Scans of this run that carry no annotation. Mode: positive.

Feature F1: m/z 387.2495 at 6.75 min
[
117.0690 3
180.0762 3
183.1151 3
223.0341 3
302.2204 4
329.2444 6
330.2679 4
357.1785 3
385.2327 51
387.2496 100
]

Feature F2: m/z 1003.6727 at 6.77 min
[
211.0623 58
229.0744 61
335.1883 85
353.2005 100
371.2083 29
375.1789 30
507.3027 34
667.4417 89
668.4387 38
671.4224 33
]

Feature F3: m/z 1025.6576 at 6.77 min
[
211.0654 25
353.1967 49
357.1742 100
359.2146 29
375.1840 50
393.1971 34
529.2766 28
689.4261 29
711.4256 30
717.4276 37
]

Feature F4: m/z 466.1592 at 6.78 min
[
134.0954 67
180.9970 30
208.9925 27
219.0927 100
238.1428 52
244.9691 60
246.9665 43
463.3005 83
464.3053 60
466.1570 86
]

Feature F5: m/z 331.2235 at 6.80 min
[
199.1514 5
201.1591 4
209.1325 5
255.1816 5
283.2001 5
288.1867 5
290.2481 6
329.2018 5
329.2474 11
331.2226 100
]

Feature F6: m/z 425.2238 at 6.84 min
[
219.9543 8
297.2285 9
329.2463 8
360.2227 9
382.0219 8
387.2492 100
388.2515 29
389.2564 10
398.8179 8
423.2260 11
]

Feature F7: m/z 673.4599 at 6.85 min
[
192.0648 14
207.0967 31
229.0812 60
337.2336 48
338.2368 19
341.2091 24
359.2165 100
360.2204 50
361.2302 33
364.2803 63
]

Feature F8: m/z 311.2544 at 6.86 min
[
183.1425 6
192.1707 6
200.0546 6
225.0786 6
228.1534 6
248.1255 7
309.1801 15
309.2107 7
309.3052 6
311.2530 100
]

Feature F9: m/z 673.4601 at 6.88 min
[
207.0975 19
229.0786 11
331.2202 12
337.2312 17
341.2077 11
359.2152 100
360.2180 24
361.2312 18
364.2773 24
365.2851 11
]

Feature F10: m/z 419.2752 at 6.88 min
[
98.0503 9
152.9731 13
219.1018 10
221.1065 9
319.2265 26
330.1671 9
335.1861 9
357.1752 14
387.2490 35
419.2760 100
]

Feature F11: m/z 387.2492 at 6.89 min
[
123.0831 7
243.1217 7
255.1819 8
297.1473 7
344.2084 8
346.6573 7
385.2316 45
385.2928 10
385.3728 11
387.2491 100
]

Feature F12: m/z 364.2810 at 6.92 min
[
109.0475 17
122.0548 8
193.1416 50
194.1470 12
208.1281 11
210.1446 10
222.1446 29
234.1423 10
346.2695 20
364.2820 100
]

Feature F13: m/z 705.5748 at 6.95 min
[
109.0492 9
193.1401 11
222.1433 8
234.1402 9
248.1615 13
311.2717 6
346.2687 9
364.2796 100
365.2822 22
366.2868 9
]

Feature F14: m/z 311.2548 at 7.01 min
[
308.2955 3
309.1288 2
309.1817 43
309.2952 3
311.2546 100
]

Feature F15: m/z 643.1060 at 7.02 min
[
222.0205 28
331.1631 16
359.2152 12
408.1000 36
409.1033 15
410.0960 31
607.1241 23
608.1266 14
609.1253 13
643.1046 100
]

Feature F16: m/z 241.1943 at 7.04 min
[
128.0642 4
141.0690 4
142.0751 9
157.1006 30
158.1035 7
185.1328 3
186.1348 3
221.1035 3
228.1133 3
241.1939 100
]

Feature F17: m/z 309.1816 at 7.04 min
[
156.1384 4
179.1881 3
226.2163 3
241.1942 4
248.1216 3
306.1748 3
306.6725 8
307.1741 5
307.2039 4
309.1815 100
]

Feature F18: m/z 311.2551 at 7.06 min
[
241.1948 1
308.2889 1
309.1283 1
309.1809 22
309.2981 2
311.2549 100
]

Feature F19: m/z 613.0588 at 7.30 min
[
220.0046 11
284.3315 13
311.2527 11
380.0708 24
382.0655 19
383.0724 8
577.0867 18
578.0851 13
611.3788 8
613.0600 100
]

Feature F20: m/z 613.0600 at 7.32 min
[
220.0034 10
380.0703 40
381.0705 8
382.0633 12
383.0644 4
404.1041 6
577.0842 52
578.0828 13
579.0827 11
613.0595 100
]

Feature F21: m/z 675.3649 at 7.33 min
[
221.0297 9
259.1303 9
346.2797 15
348.2863 8
349.1764 100
349.2714 9
350.1805 36
351.1913 9
397.1298 8
632.6868 8
]

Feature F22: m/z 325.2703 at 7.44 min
[
101.0109 9
150.0894 8
198.1420 9
249.2583 8
273.2616 8
281.3020 9
291.2633 9
323.1930 13
323.2275 14
325.2711 100
]

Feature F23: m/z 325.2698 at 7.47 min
[
105.0697 6
136.1053 7
158.9309 8
276.2209 7
285.2767 7
286.3130 10
303.2991 6
309.9267 8
323.2448 6
325.2711 100
]

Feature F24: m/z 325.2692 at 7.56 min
[
145.1033 4
168.1415 4
185.1706 4
195.1690 4
200.1696 4
243.1308 4
279.9314 3
285.2768 4
323.2009 5
325.2701 100
]

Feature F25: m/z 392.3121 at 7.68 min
[
221.1749 36
236.1605 17
250.1770 24
262.1764 25
263.1793 17
264.1942 18
278.2148 13
374.3029 22
375.3059 19
392.3107 100
]

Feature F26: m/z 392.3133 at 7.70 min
[
164.1037 5
178.1199 4
220.1660 6
221.1743 42
222.1813 7
236.1607 10
250.1773 14
374.3026 14
375.3091 8
392.3135 100
]

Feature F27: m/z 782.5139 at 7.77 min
[
262.1761 14
262.8794 6
263.1796 13
392.3087 34
394.3201 6
395.3386 5
413.1920 100
414.1931 27
415.1919 9
517.2939 6
]

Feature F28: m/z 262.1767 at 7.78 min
[
122.0956 7
190.9844 8
201.0715 6
218.9715 6
220.8842 6
237.1500 7
240.9506 8
242.8761 6
249.1384 8
262.1770 100
]

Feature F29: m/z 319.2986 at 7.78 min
[
197.2207 46
223.2065 44
231.1260 54
255.2355 44
265.1979 51
283.2051 44
289.1639 44
299.1968 45
301.2221 50
319.2987 100
]

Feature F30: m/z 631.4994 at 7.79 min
[
149.1008 5
233.1852 4
262.1769 100
263.1202 6
263.1799 25
264.1779 5
321.3225 5
392.3120 54
393.3159 12
]

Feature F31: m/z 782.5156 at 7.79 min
[
262.1751 15
369.2597 12
374.3002 24
392.3114 50
408.2803 14
410.2923 13
413.1897 100
414.1893 17
429.2607 14
708.2560 14
]

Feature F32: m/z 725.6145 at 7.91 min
[
157.1045 7
267.1729 7
273.1831 10
285.1767 12
374.3012 100
375.3031 37
392.3196 11
495.3783 9
513.3856 10
514.3740 8
]

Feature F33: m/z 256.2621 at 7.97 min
[
105.9491 6
111.1161 6
151.1426 6
195.9096 6
213.0400 6
213.9212 12
214.1308 7
219.1698 7
237.2399 6
256.2623 100
]

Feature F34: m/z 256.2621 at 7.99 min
[
109.1088 2
149.9993 2
191.1775 2
203.1745 2
230.9571 2
232.9342 2
233.1098 2
236.9392 2
253.0562 2
256.2633 100
]

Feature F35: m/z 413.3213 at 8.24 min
[
189.1648 7
220.9283 8
255.1716 7
320.8581 8
349.8469 11
350.1411 9
377.3156 9
382.2066 8
411.2533 7
413.3208 100
]

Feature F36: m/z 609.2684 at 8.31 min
[
237.1404 12
472.8878 10
476.2214 23
487.1923 20
522.3020 10
531.2435 24
550.2759 12
562.2297 11
577.2358 18
609.2664 100
]

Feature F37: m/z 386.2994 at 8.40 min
[
124.1188 7
161.1342 9
222.0489 8
272.8803 8
285.1376 8
330.3415 10
337.8609 7
352.9638 9
384.7065 8
386.3024 100
]

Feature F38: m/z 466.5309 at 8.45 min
[
133.0848 8
173.1305 7
353.2656 11
357.1933 7
394.2424 7
401.9984 8
428.1174 11
434.2674 7
464.3168 11
466.5319 100
]

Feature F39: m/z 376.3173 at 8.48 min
[
121.0950 4
135.0533 5
139.1100 4
174.9401 5
250.1705 5
265.0171 5
317.9249 5
333.1759 5
374.2533 4
376.3179 100
]

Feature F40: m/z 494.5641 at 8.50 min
[
226.9454 10
264.9326 9
265.1627 9
270.3018 7
290.9202 7
352.1673 9
387.6709 10
401.7997 8
418.1448 9
494.5641 100
]

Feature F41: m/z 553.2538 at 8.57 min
[
197.0952 8
260.9241 8
359.2206 11
391.2137 9
419.1869 9
494.1365 10
534.2849 9
538.2395 9
551.4102 8
553.2567 100
]

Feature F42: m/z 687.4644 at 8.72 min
[
226.9441 13
251.0683 7
331.0935 6
355.2271 100
355.2715 12
356.2273 38
357.2285 14
357.9091 7
457.2912 6
632.3458 7
]

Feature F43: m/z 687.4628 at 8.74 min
[
158.9592 5
233.1099 5
355.2255 100
356.2288 27
357.2259 10
424.7650 5
486.8641 7
607.2941 5
685.3632 6
685.4377 8
]

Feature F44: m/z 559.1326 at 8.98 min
[
220.9408 10
301.1283 8
301.2105 100
302.2130 42
303.2091 11
320.2428 9
342.2380 8
376.6789 11
471.1726 8
559.1301 48
]

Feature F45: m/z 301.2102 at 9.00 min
[
219.1105 8
239.2320 15
240.2402 15
257.2459 36
258.2503 55
258.2907 9
259.2530 12
270.1483 9
277.2608 9
301.2115 100
]

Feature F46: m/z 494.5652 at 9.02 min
[
169.0589 5
226.9603 4
241.1641 5
269.1837 4
303.1348 6
311.2630 4
430.3408 4
491.5295 4
492.5504 6
494.5639 100
]

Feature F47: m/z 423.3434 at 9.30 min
[
147.9389 4
226.9512 7
227.1401 5
258.1950 4
268.2015 6
288.9197 14
292.2284 5
374.8459 5
381.2506 5
423.3436 100
]

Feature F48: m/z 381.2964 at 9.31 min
[
109.1010 29
127.1077 9
158.9659 8
228.0229 9
284.2951 8
306.2719 13
332.3040 8
351.2114 11
363.3477 10
381.2930 100
]

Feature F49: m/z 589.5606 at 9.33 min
[
103.1060 6
147.1122 7
162.9404 6
278.1326 6
306.2751 100
307.2758 39
308.2795 10
360.1943 6
385.8895 6
514.1702 6
]

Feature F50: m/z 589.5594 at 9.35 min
[
135.1131 9
157.0118 9
230.0403 12
273.0209 9
305.2415 8
306.2763 100
307.2740 28
314.8652 8
524.3243 12
541.3253 12
]

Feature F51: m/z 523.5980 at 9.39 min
[
135.0416 23
158.9585 24
184.8919 25
226.9544 41
305.1796 28
320.8651 28
479.3733 25
505.4612 32
521.3826 35
523.6005 100
]

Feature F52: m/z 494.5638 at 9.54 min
[
138.0511 2
215.7878 2
226.9544 4
278.1593 2
352.2008 2
362.9284 2
378.8607 2
492.2686 2
492.5409 3
494.5656 100
]

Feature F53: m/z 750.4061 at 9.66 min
[
226.9501 10
615.1173 10
693.3487 12
709.3793 100
710.3829 40
711.3822 47
712.3779 27
713.3887 10
747.8479 13
750.4036 10
]

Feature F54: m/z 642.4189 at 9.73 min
[
158.9632 11
226.9507 32
332.2964 21
334.3071 20
362.9273 10
430.9108 11
606.8857 9
639.9453 16
640.4448 15
642.4219 100
]

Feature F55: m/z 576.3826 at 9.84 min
[
220.9313 12
243.9223 12
321.2508 9
357.0501 10
469.1948 10
573.3613 10
573.4215 10
574.2990 12
574.4156 14
576.3797 100
]

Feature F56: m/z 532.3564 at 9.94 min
[
226.9489 50
232.1226 14
254.1491 15
315.1620 15
386.7263 15
450.2987 14
463.7829 13
529.3891 16
530.5300 18
532.3537 100
]

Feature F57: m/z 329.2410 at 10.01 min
[
158.9657 11
257.2617 10
267.1234 10
285.2812 10
285.3114 11
286.3141 16
287.3187 10
327.2372 14
327.2866 13
329.2387 100
]

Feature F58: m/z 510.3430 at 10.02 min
[
172.1158 11
217.0758 12
232.1315 13
288.9234 10
319.7828 12
329.2411 11
493.5473 12
508.3671 12
508.5782 100
510.3434 63
]

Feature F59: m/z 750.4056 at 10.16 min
[
694.3539 4
709.3799 100
710.3826 62
711.3813 52
712.3820 18
713.3831 7
750.4078 7
]

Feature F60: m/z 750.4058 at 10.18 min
[
694.3461 7
709.3799 100
709.4838 5
710.3799 50
711.3805 62
712.3815 16
713.3737 4
750.4116 12
]

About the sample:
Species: Cyanobacteria
Acquired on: maXis
Preparation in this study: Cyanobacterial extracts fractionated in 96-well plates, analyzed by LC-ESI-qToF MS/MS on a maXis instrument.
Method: LC-ESI-qToF MS/MS, maXis
Dataset: Cyanobacteria
